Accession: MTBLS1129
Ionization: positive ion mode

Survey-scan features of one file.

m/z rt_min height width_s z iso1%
310.314 9.00 6.9e3 2 - -
312.327 9.00 6.7e3 1 1 23
316.932 9.00 4.5e3 1 - -
132.054 9.00 4.3e3 1 - -
393.217 9.00 4.3e3 3 - -
382.315 9.00 3.3e3 1 - -
393.204 9.00 2.6e3 3 - -
225.198 9.00 2.4e3 2 - -
318.927 9.00 2.3e3 1 - -
229.142 9.01 6.7e3 8 - -
217.107 9.01 6.2e3 4 - -
226.157 9.01 2.5e3 16 - -
354.282 9.02 2.8e3 15 - -
149.931 9.02 4.5e3 100 - -
220.023 9.03 4.4e3 7 - -
788.622 9.04 2.3e3 3 - -
217.104 9.05 6.2e3 3 - -
147.932 9.09 4.0e3 63 - -
270.279 9.13 2.9e3 6 - -
229.139 9.15 6.4e3 4 - -
788.611 9.18 2.5e3 10 - -
102.091 9.24 2.4e3 31 - -
229.139 9.28 7.0e3 7 - -
236.070 9.31 2.9e3 3 - -
220.023 9.32 4.6e3 3 - -
217.107 9.34 6.7e3 2 - -
229.142 9.38 6.5e3 8 - -
220.026 9.45 4.6e3 4 - -
229.139 9.45 6.7e3 3 - -
413.262 9.45 2.4e3 3 - -
429.370 9.47 2.9e3 3 1 35
220.023 9.49 4.6e3 8 - -
209.203 9.50 1.6e4 2 - -
332.335 9.50 1.2e4 2 - -
312.328 9.50 8.0e3 2 - -
393.213 9.50 7.8e3 1 - -
167.995 9.50 5.3e3 1 - -
316.932 9.50 3.9e3 3 - -
318.931 9.50 3.7e3 2 - -
248.059 9.51 3.2e3 5 - -
236.070 9.52 3.8e3 2 1 23
229.142 9.53 7.6e3 7 - -
166.103 9.54 5.0e3 14 - -
553.628 9.57 6.5e3 2 - -
569.365 9.57 6.3e3 4 1 31
220.026 9.59 5.1e3 8 - -
229.139 9.60 7.6e3 2 - -
217.104 9.65 9.4e3 18 - -
236.070 9.68 4.7e3 5 1 14
220.023 9.68 4.9e3 6 - -
217.104 9.75 1.1e4 6 - -
783.569 9.75 5.5e3 39 - -
230.141 9.75 2.5e3 3 - -
429.370 9.75 2.6e3 6 - -
230.144 9.80 2.4e3 3 - -
229.139 9.89 8.7e3 12 - -
229.142 9.89 8.6e3 6 - -
416.365 9.90 4.7e3 5 1 30
739.550 9.92 3.0e3 5 - -
218.151 9.92 2.6e3 14 - -
190.107 9.93 2.4e3 102 - -
738.548 9.94 7.8e3 5 - -
230.144 9.94 2.7e3 2 - -
136.021 9.99 4.2e3 169 - -
310.313 10.00 6.5e3 2 - -
141.002 10.00 6.4e3 2 - -
393.209 10.00 6.0e3 2 - -
280.098 10.00 6.0e3 2 - -
316.933 10.00 5.2e3 3 - -
167.995 10.00 4.4e3 2 - -
318.928 10.00 3.1e3 3 - -
330.079 10.00 2.3e3 2 - -
338.341 10.01 3.0e3 40 - -
218.148 10.01 2.7e3 2 - -
217.104 10.01 1.2e4 44 - -
532.383 10.01 8.7e3 39 - -
139.097 10.01 2.3e3 62 - -
220.023 10.02 5.3e3 2 - -
245.099 10.03 2.5e3 80 - -
164.118 10.04 2.8e3 113 - -
236.070 10.05 4.6e3 3 - -
235.043 10.06 2.8e3 136 - -
339.288 10.07 2.5e3 11 1 31
217.107 10.08 1.1e4 3 - -
641.512 10.08 7.0e3 8 - -
642.513 10.10 2.9e3 7 - -
301.076 10.10 2.8e3 33 - -
722.553 10.11 3.3e3 5 1 45
229.142 10.12 9.5e3 4 - -
234.040 10.14 1.9e4 161 - -
518.494 10.17 7.6e3 4 1 35
558.483 10.17 1.4e4 4 1 30
229.139 10.17 9.6e3 4 - -
559.494 10.18 4.4e3 4 - -
492.477 10.18 4.0e3 4 1 32
615.493 10.19 5.2e3 8 1 42
220.023 10.20 5.4e3 19 - -
229.142 10.21 9.9e3 18 - -
428.335 10.21 2.5e3 34 - -
472.364 10.21 2.4e3 50 - -
445.365 10.22 2.4e3 4 1 39
110.071 10.23 5.4e3 146 - -
338.346 10.24 2.4e3 4 - -
406.263 10.25 3.5e3 63 - -
190.107 10.25 2.4e3 18 - -
811.601 10.25 3.3e3 22 - -
301.076 10.25 2.5e3 9 - -
185.115 10.34 6.9e3 174 - -
230.144 10.40 2.5e3 5 - -
230.141 10.41 2.5e3 7 - -
832.572 10.42 4.6e3 6 - -
217.107 10.42 1.1e4 3 - -
147.932 10.47 2.5e3 17 - -
220.023 10.47 4.9e3 4 - -
247.167 10.48 3.8e3 57 - -
123.091 10.49 1.2e4 142 - -
236.073 10.49 6.1e3 41 - -
137.107 10.49 3.4e3 140 - -
162.102 10.49 3.7e3 145 - -
152.119 10.49 3.2e3 12 - -
164.118 10.50 3.7e3 12 - -
284.297 10.50 1.6e4 2 - -
338.344 10.50 8.0e3 2 - -
312.329 10.50 7.3e3 2 - -
393.215 10.50 6.9e3 2 - -
280.097 10.50 6.3e3 1 - -
316.931 10.50 4.5e3 1 - -
167.994 10.50 4.2e3 2 - -
133.063 10.50 2.4e3 4 - -
111.091 10.51 1.3e4 14 1 9
138.103 10.51 8.9e3 72 - -
109.076 10.51 5.0e3 145 - -
274.273 10.51 4.8e3 4 1 19
177.113 10.51 2.9e3 16 - -
150.102 10.51 6.5e3 16 - -
149.081 10.51 4.7e3 116 - -
175.097 10.51 2.4e3 15 - -
166.107 10.52 8.8e3 17 - -
218.151 10.52 2.9e3 31 - -
100.112 10.52 8.4e3 7 1 9
97.076 10.53 5.8e3 70 - -
724.569 10.55 3.1e3 4 - -
614.548 10.55 2.5e3 4 - -
437.195 10.56 5.7e3 4 - -
218.151 10.57 4.4e3 2 - -
301.075 10.58 5.2e3 2 1 19
361.234 10.58 1.5e4 3 - -
121.965 10.58 1.2e4 1 - -
359.242 10.58 1.1e4 3 - -
326.875 10.58 6.7e3 3 - -
123.963 10.58 5.7e3 1 - -
441.297 10.58 4.5e3 2 - -
588.533 10.58 4.2e3 3 - -
447.904 10.58 4.1e3 2 - -
316.929 10.58 3.4e3 2 - -
338.339 10.58 3.4e3 2 1 27
534.485 10.58 2.3e3 2 - -
165.112 10.59 1.5e4 3 - -
217.104 10.59 1.1e4 3 - -
713.443 10.59 9.1e3 2 1 38
148.087 10.59 7.8e3 15 - -
254.138 10.59 4.8e3 2 - -
561.415 10.59 2.7e3 3 - -
191.127 10.59 2.4e3 5 - -
666.482 10.59 1.9e4 2 - -
523.854 10.59 1.5e4 2 - -
802.538 10.59 1.5e4 1 - -
393.212 10.59 1.2e4 3 - -
620.436 10.59 1.1e4 2 - -
524.275 10.59 8.7e3 1 - -
163.097 10.59 7.4e3 8 - -
327.200 10.59 6.1e3 5 - -
189.114 10.59 5.5e3 21 - -
708.494 10.59 5.2e3 1 - -
207.123 10.59 3.6e3 4 - -
271.164 10.59 3.5e3 3 - -
190.107 10.59 2.9e3 11 - -
749.513 10.60 1.9e4 1 - -
858.589 10.60 1.7e4 1 1 38
432.165 10.60 1.3e4 1 - -
309.088 10.60 9.4e3 2 - -
722.489 10.60 7.7e3 2 - -
306.892 10.60 6.7e3 5 - -
829.540 10.60 6.4e3 2 - -
854.563 10.60 5.2e3 2 - -
866.514 10.60 4.6e3 1 - -
803.522 10.60 4.5e3 2 - -
474.833 10.60 1.9e4 1 - -
777.550 10.60 1.6e4 1 2 47
870.545 10.60 1.5e4 1 - -
764.060 10.60 1.4e4 1 - -
703.848 10.60 1.2e4 2 - -
385.901 10.60 1.2e4 1 - -
720.553 10.60 1.1e4 3 - -
257.939 10.60 1.1e4 2 - -
896.543 10.60 9.9e3 2 - -
784.066 10.60 9.5e3 2 - -
868.536 10.60 9.5e3 1 - -
845.539 10.60 8.8e3 1 - -
328.897 10.60 8.3e3 1 - -
